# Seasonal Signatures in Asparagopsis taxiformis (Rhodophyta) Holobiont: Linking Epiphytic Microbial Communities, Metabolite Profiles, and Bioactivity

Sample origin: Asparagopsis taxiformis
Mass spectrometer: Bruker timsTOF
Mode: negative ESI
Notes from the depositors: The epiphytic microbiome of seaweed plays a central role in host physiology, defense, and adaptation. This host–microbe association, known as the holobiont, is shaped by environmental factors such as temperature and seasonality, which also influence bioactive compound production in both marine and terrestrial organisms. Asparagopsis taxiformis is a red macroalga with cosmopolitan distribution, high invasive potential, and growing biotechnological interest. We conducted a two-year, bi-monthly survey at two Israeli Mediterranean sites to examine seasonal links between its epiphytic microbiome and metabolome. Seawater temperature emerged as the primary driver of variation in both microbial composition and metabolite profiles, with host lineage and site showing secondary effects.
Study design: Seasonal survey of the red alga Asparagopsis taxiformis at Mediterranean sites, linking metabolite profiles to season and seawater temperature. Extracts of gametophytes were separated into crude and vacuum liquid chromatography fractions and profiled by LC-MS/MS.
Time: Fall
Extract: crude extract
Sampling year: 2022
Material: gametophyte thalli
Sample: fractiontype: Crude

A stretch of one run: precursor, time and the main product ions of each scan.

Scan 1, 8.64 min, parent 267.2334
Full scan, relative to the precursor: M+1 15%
[205.158,2588] / [267.233,10000]

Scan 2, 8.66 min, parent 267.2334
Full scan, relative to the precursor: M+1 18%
[267.233,10000]

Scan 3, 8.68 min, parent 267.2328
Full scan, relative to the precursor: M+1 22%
[267.231,10000]

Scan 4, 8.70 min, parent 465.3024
[360.218,685] / [389.256,3264] / [407.265,10000] / [408.267,715] / [465.306,2905]

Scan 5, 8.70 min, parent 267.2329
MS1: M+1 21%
[267.233,10000]

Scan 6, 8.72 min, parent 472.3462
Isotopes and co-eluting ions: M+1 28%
[472.344,10000]

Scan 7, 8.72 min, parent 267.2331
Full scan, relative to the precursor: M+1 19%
[206.164,1456] / [267.233,10000]

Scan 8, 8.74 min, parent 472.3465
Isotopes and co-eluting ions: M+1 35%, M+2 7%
[472.344,10000]

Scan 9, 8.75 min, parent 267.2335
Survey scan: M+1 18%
[205.158,1630] / [267.234,10000]

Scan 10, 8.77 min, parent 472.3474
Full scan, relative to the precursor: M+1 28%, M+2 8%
[472.347,10000]

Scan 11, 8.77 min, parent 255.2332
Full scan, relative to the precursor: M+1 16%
[255.235,10000]

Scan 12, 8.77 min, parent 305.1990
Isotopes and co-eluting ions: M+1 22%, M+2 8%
[145.072,1127] / [219.088,10000] / [220.092,2136] / [289.165,4302] / [290.157,1187] / [290.171,1899] / [305.198,6143]

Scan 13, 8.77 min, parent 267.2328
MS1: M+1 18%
[267.233,10000]

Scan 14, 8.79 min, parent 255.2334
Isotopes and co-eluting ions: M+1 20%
[255.233,10000]

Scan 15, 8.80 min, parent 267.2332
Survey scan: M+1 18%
[267.233,10000]

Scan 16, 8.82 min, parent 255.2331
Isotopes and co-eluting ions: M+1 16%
[255.204,922] / [255.232,10000]

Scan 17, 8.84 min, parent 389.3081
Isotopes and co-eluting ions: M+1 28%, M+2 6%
[329.287,10000]

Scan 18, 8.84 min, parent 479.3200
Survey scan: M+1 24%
[479.323,10000]

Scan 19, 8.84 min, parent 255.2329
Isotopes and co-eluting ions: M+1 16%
[255.234,10000]

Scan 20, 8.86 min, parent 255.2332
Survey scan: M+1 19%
[255.234,10000]

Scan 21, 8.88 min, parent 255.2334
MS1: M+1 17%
[255.232,10000]

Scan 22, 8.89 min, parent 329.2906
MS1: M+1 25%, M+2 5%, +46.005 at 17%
[311.279,540] / [312.284,479] / [313.251,446] / [313.261,479] / [329.289,10000]

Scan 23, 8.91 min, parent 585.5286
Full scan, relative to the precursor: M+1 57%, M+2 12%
[255.234,10000] / [256.238,967]

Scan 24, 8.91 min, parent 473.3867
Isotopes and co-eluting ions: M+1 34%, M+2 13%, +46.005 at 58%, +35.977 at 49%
[219.090,1345] / [473.386,10000]

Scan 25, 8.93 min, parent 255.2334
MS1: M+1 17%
[237.223,80] / [255.233,10000]

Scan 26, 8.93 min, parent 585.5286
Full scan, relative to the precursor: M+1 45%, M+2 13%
[255.233,10000] / [256.237,1729]

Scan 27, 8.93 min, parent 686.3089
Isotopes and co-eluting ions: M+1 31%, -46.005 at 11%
[395.229,9165] / [551.329,10000]

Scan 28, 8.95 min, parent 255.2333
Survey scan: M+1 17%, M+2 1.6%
[237.219,98] / [255.233,10000]

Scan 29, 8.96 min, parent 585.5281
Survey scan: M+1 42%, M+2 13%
[255.233,10000] / [256.238,1238]

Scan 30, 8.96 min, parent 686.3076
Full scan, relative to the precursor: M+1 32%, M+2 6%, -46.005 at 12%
[126.906,10000] / [407.266,6665]
